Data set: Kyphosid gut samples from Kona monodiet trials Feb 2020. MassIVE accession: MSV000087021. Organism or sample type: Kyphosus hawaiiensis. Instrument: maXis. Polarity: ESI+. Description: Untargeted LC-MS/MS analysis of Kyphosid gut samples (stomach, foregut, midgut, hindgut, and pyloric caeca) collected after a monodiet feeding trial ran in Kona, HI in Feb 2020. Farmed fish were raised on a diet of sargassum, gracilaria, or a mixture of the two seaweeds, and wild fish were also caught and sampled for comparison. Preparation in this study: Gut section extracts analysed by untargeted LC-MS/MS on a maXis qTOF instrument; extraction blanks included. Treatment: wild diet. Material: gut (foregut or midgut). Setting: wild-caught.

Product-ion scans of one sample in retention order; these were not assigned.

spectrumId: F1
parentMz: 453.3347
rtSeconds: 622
mz          rel_int [%]
=======================
187.0365    100.0
188.0397    15.6
209.0783    3.8
453.3335    17.7

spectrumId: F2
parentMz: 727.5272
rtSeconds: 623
mz          rel_int [%]
=======================
90.9741     0.5
158.9654    1.2
226.9515    1.1
252.2689    1.3
264.2690    5.0
265.2732    1.7
352.8003    1.0
532.4724    0.9
534.5222    1.1
546.5299    1.3
547.5263    0.7
564.5327    0.5
685.4316    1.3
725.5253    2.9
727.5276    100.0

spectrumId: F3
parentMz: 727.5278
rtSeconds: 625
mz          rel_int [%]
=======================
80.9458     3.0
90.9756     4.0
158.9630    4.2
226.9529    5.9
264.2719    10.4
284.8135    3.4
546.5217    4.1
685.4409    7.2
725.5309    4.3
727.5253    100.0

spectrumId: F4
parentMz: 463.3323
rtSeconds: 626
mz          rel_int [%]
=======================
90.9765     15.9
158.9638    15.4
226.9516    11.3
239.0830    17.0
240.0910    5.0
251.0824    100.0
252.0865    22.4
253.0879    3.8
322.1696    5.3
350.1993    33.0
351.2077    43.5
352.2089    16.1
363.2125    11.1
364.2093    3.4
461.3597    3.3
463.3323    27.0

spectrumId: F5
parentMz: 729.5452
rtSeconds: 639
mz          rel_int [%]
=======================
90.9754     3.5
158.9646    12.8
216.9238    3.3
226.9527    16.2
264.2694    10.9
597.5010    4.5
661.4849    9.0
685.4335    13.7
686.4362    7.8
726.5214    4.5
727.5311    4.6
727.5990    3.7
729.5428    100.0

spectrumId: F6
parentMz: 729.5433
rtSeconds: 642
mz          rel_int [%]
=======================
90.9746     1.8
158.9637    5.2
162.0490    1.6
226.9519    7.4
264.2711    3.7
596.4995    5.8
597.4980    1.7
685.4392    2.0
686.4402    2.2
727.6111    1.6
728.0089    1.8
729.5443    100.0

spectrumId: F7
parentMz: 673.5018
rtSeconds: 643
mz          rel_int [%]
=======================
158.9665    4.0
193.0849    4.0
200.9543    6.4
226.9525    3.3
237.1126    3.6
264.2710    5.3
265.2576    3.6
282.2807    20.5
283.2848    8.6
300.2899    5.6
370.3766    4.3
534.4827    14.4
535.4999    3.3
629.3832    3.2
634.6177    4.2
652.6262    13.0
653.6294    5.1
673.5024    100.0

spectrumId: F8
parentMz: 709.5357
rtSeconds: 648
mz          rel_int [%]
=======================
200.9555    2.8
347.0938    3.9
706.5436    9.3
707.4606    6.9
707.5299    8.2
709.5382    100.0

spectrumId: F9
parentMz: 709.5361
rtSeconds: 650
mz          rel_int [%]
=======================
706.5491    25.2
707.1647    5.6
707.5240    23.2
709.5264    100.0

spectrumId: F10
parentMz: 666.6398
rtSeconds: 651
mz          rel_int [%]
=======================
146.9126    17.8
162.9080    21.8
178.9030    20.9
184.8894    29.9
232.9114    11.3
252.8777    12.6
264.2701    51.5
265.2551    20.5
282.2809    73.8
283.2827    21.9
300.2918    46.4
300.8982    8.8
301.2960    21.9
318.3015    28.2
495.2583    9.5
630.6106    7.8
631.6318    7.9
648.6320    100.0
649.6313    37.1
650.6424    11.4
663.4915    8.5
666.6359    19.8

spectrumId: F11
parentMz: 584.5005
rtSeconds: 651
mz          rel_int [%]
=======================
418.2545    3.1
474.3193    11.2
475.3158    5.8
530.3773    3.2
584.5027    100.0

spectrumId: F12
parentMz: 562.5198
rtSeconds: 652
mz          rel_int [%]
=======================
95.0846     3.0
109.1005    3.3
117.0715    3.9
121.0891    3.8
123.1174    4.4
131.0866    3.0
145.1001    7.5
159.1173    8.5
215.1792    2.8
217.1949    3.6
243.2120    10.6
244.2115    4.1
260.2385    100.0
261.2440    20.1
278.2494    17.5
279.2527    2.9
282.2823    3.8
284.2975    20.9
285.2997    6.3
362.3466    3.0
380.3503    4.2
544.5110    3.1

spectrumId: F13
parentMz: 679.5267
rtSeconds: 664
mz          rel_int [%]
=======================
158.9655    1.2
176.0647    0.7
181.0804    0.7
200.9536    2.4
216.9253    0.8
336.9286    1.0
613.4764    1.0
614.4814    0.7
676.4458    0.7
677.3634    0.9
677.5042    1.2
679.5260    100.0

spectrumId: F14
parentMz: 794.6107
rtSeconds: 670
mz          rel_int [%]
=======================
158.9651    1.5
216.9221    2.1
226.9495    1.5
236.2391    1.1
264.2710    2.9
484.3265    1.3
560.5037    0.8
600.5658    1.4
656.5976    2.7
663.5001    4.1
730.6320    1.0
731.6303    0.9
794.6114    100.0

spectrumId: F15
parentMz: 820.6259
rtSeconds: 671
mz          rel_int [%]
=======================
158.9621    4.0
226.9506    2.2
264.2717    6.9
626.5931    2.5
817.6401    2.3
818.6196    10.1
820.6288    100.0

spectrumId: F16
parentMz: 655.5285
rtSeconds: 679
mz          rel_int [%]
=======================
158.9648    5.7
216.9240    8.6
237.1104    4.3
264.2718    6.8
265.2751    4.1
652.4932    7.9
653.5203    7.3
655.5249    100.0

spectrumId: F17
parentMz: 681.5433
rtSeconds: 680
mz          rel_int [%]
=======================
679.5377    0.9
681.5430    100.0

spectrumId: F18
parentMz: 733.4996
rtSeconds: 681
mz          rel_int [%]
=======================
226.9512    5.1
665.5114    100.0
666.5151    46.3
667.5165    11.1
668.5177    2.3

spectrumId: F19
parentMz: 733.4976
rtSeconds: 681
mz          rel_int [%]
=======================
158.9640    4.5
226.9527    11.1
665.5113    100.0
666.5153    43.0
667.5146    11.9
668.5231    2.4

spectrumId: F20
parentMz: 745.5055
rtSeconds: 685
mz          rel_int [%]
=======================
83.0592     100.0
84.0624     7.4
158.9625    5.9
161.0180    4.1
200.9509    13.6
226.9501    10.6
270.9811    4.6
336.9295    5.3
362.9258    3.9
674.6162    6.5
675.6035    5.9
677.5121    17.5
678.5157    10.2
681.5500    7.4
682.5514    5.3
685.4360    4.1

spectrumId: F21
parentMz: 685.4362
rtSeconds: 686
mz          rel_int [%]
=======================
682.5466    1.5
685.4362    100.0

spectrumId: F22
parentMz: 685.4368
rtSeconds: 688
mz          rel_int [%]
=======================
685.4371    100.0

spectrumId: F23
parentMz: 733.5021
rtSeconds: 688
mz          rel_int [%]
=======================
158.9653    2.3
226.9528    13.0
495.2648    2.1
665.5125    100.0
666.5159    50.3
667.5185    13.9
668.5193    2.9
689.4521    2.5

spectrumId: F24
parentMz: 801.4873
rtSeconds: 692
mz          rel_int [%]
=======================
158.9620    3.5
226.9516    8.7
665.5118    100.0
666.5172    48.8
667.5204    11.1
797.6235    3.2
798.6300    2.9

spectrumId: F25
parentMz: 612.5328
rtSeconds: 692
mz          rel_int [%]
=======================
132.9873    3.6
158.9651    4.1
200.9529    5.5
237.1058    4.3
270.9765    4.0
609.3378    23.4
610.3403    24.8
612.5330    100.0

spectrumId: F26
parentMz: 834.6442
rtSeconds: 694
mz          rel_int [%]
=======================
158.9650    2.4
226.9529    15.8
362.9250    4.8
430.9121    3.4
665.5066    3.4
666.5140    2.7
667.5301    1.4
832.6310    3.9
834.6434    100.0

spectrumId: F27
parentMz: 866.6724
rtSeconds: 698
mz          rel_int [%]
=======================
90.9761     3.7
158.9637    11.0
226.9501    8.2
362.9239    1.8
665.5121    2.8
796.6306    4.6
797.6313    2.3
864.6744    1.6
866.6701    100.0

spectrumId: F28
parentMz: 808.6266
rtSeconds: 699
mz          rel_int [%]
=======================
123.0448    1.8
237.1091    1.6
614.5845    1.3
808.6281    100.0

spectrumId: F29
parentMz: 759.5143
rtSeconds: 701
mz          rel_int [%]
=======================
691.5266    100.0
692.5308    52.3
693.5342    13.9
694.5411    2.2

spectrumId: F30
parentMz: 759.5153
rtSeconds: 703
mz          rel_int [%]
=======================
691.5269    100.0
692.5317    49.2
693.5327    11.6
694.5389    2.1

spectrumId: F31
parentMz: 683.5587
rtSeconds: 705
mz          rel_int [%]
=======================
158.9649    1.4
226.9487    2.0
237.1112    1.2
264.2731    1.2
265.2607    0.9
282.2766    1.5
300.2863    2.0
615.4935    1.5
662.6449    1.0
666.6488    1.2
680.5269    2.7
681.5392    3.7
683.5580    100.0

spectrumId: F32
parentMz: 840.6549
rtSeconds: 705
mz          rel_int [%]
=======================
158.9638    1.7
200.9532    1.6
226.9518    25.4
227.9553    1.3
264.2691    1.4
282.2764    1.3
294.9369    2.7
362.9243    10.9
363.9278    1.0
430.9127    7.1
431.9150    1.3
498.9025    1.4
566.8879    1.2
664.6198    2.4
682.6371    2.0
702.6328    1.3
705.5370    1.3
836.6547    1.1
837.6550    1.6
838.6082    0.9
838.6820    1.0
840.6542    100.0

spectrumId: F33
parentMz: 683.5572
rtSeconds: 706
mz          rel_int [%]
=======================
226.9523    1.9
264.2672    2.8
282.2774    1.1
300.2896    2.0
615.4955    1.7
616.5001    0.9
662.6445    0.8
680.5379    1.3
681.5381    3.0
683.5573    100.0

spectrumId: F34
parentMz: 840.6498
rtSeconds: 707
mz          rel_int [%]
=======================
158.9638    3.3
175.0341    1.2
200.9539    1.2
226.9522    27.7
227.9529    1.0
228.9546    1.1
294.9393    4.8
362.9258    15.3
363.9309    1.1
430.9131    11.6
498.8990    1.6
566.8913    1.0
664.6187    2.0
682.6301    1.2
702.6084    2.6
706.6274    2.7
707.6519    1.2
838.6334    1.4
840.6511    100.0

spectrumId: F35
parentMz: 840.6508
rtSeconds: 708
mz          rel_int [%]
=======================
90.9761     2.1
158.9632    5.0
226.9522    31.5
294.9395    3.0
362.9263    13.5
363.9362    1.4
430.9139    12.3
431.9165    1.6
498.8924    3.1
682.6375    2.5
702.6276    3.0
703.6342    2.8
706.6389    2.0
707.6386    1.5
838.6434    1.7
840.6539    100.0

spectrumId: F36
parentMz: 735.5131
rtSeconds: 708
mz          rel_int [%]
=======================
90.9749     4.2
158.9646    14.9
226.9510    47.5
362.9246    6.2
665.5040    5.9
667.5253    100.0
668.5284    53.1
669.5363    11.7
691.5194    4.4

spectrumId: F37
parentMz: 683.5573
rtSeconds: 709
mz          rel_int [%]
=======================
226.9488    0.6
264.2668    0.7
282.2810    1.3
283.2874    0.6
300.2898    1.2
663.6503    0.7
680.6588    0.5
681.5431    1.2
683.5573    100.0

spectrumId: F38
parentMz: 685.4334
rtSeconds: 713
mz          rel_int [%]
=======================
158.9689    3.4
176.0666    3.4
216.9202    3.0
226.9515    5.7
282.2785    8.4
300.2943    3.9
301.3061    2.9
664.6525    5.2
666.6413    3.4
667.6468    2.9
682.5423    4.5
683.5585    100.0
685.4340    100.0

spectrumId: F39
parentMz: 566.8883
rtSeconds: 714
mz          rel_int [%]
=======================
90.9757     12.1
158.9638    35.7
226.9512    63.1
252.2695    10.1
264.2690    100.0
265.2721    19.6
266.2758    2.9
282.2795    16.8
283.2812    4.3
284.2926    3.4
300.2913    5.2
548.5385    2.9

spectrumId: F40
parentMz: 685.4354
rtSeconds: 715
mz          rel_int [%]
=======================
158.9630    3.5
181.0818    3.8
226.9531    4.8
614.5452    5.4
682.5556    3.9
683.5558    100.0
685.4368    81.0

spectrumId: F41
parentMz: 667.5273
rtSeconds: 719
mz          rel_int [%]
=======================
226.9526    1.8
667.5275    100.0

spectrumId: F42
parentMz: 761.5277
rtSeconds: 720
mz          rel_int [%]
=======================
693.5426    100.0
694.5463    45.2
695.5496    11.9
696.5508    2.2

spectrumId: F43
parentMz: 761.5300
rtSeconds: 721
mz          rel_int [%]
=======================
90.9747     2.9
693.5433    100.0
694.5467    51.1
695.5511    15.2
696.5580    2.6

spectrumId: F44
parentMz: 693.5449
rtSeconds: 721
mz          rel_int [%]
=======================
226.9496    4.3
626.5507    4.8
691.3574    4.7
691.4614    8.4
693.5427    100.0

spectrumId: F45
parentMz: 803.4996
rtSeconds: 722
mz          rel_int [%]
=======================
135.0027    4.3
226.9510    8.9
264.2675    3.7
640.6257    3.7
667.5267    100.0
668.5289    45.7
669.5406    12.5

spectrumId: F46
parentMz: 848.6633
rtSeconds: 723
mz          rel_int [%]
=======================
226.9520    1.0
846.6435    1.8
848.6590    100.0

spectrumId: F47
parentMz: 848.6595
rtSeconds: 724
mz          rel_int [%]
=======================
226.9536    0.8
846.6391    0.5
848.6591    100.0

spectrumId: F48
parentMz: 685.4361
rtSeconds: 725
mz          rel_int [%]
=======================
226.9501    4.2
251.1261    4.9
347.0971    4.4
359.0250    3.7
617.5026    11.3
618.5272    5.2
681.5952    4.2
683.5538    9.2
683.5939    7.2
683.6486    4.9
685.4350    100.0

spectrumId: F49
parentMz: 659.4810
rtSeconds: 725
mz          rel_int [%]
=======================
90.9756     5.6
588.5319    21.6
589.5419    5.8
591.4960    100.0
592.5032    48.0
593.5037    7.0
656.6064    3.5
657.5626    4.6

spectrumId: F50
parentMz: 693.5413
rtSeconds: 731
mz          rel_int [%]
=======================
341.3088    2.2
353.2496    2.3
387.2957    3.0
409.2753    2.8
625.5232    2.4
626.5469    3.2
691.4598    2.4
693.5441    100.0

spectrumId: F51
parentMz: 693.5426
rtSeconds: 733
mz          rel_int [%]
=======================
226.9502    3.7
353.2452    4.0
363.2943    3.1
387.2865    3.3
409.2741    3.2
693.5417    100.0

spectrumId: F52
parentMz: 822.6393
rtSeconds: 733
mz          rel_int [%]
=======================
226.9519    0.9
264.2691    3.8
484.3242    0.8
628.6077    1.3
629.6025    1.2
646.6125    0.8
660.5865    0.9
667.5246    0.6
693.5402    1.2
819.6278    0.6
822.6425    100.0

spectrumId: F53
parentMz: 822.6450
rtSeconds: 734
mz          rel_int [%]
=======================
226.9532    2.1
252.2700    0.8
264.2672    1.7
282.2782    0.9
628.5961    0.9
629.6033    0.6
646.6166    0.6
820.6341    0.6
822.6433    100.0

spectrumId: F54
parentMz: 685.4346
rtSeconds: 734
mz          rel_int [%]
=======================
123.0407    5.1
617.5093    10.4
618.5251    7.8
683.5601    32.2
685.4335    100.0

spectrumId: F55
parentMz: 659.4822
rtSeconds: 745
mz          rel_int [%]
=======================
90.9747     12.0
158.9653    9.5
164.9214    5.0
184.0731    6.0
200.9527    7.7
216.9253    9.3
226.9527    16.3
252.8731    8.8
320.8665    9.8
388.8491    7.5
591.4960    100.0
592.4988    48.1
593.5054    7.4
657.3680    73.5

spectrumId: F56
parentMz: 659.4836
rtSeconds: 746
mz          rel_int [%]
=======================
90.9757     6.0
158.9628    18.8
164.9186    7.1
184.0743    19.1
200.9540    17.0
216.9214    8.1
226.9524    23.3
252.8758    17.4
253.8755    5.2
313.2720    5.1
317.9060    5.5
320.8667    15.6
388.8527    7.6
591.4207    5.5
591.4953    91.3
592.4976    17.4
593.5053    8.8
656.3506    5.2
657.3661    100.0

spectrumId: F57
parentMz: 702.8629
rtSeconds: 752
mz          rel_int [%]
=======================
90.9757     6.9
158.9643    23.0
226.9520    100.0
227.9566    3.7
294.9395    3.9
362.9276    17.7
430.9141    6.2
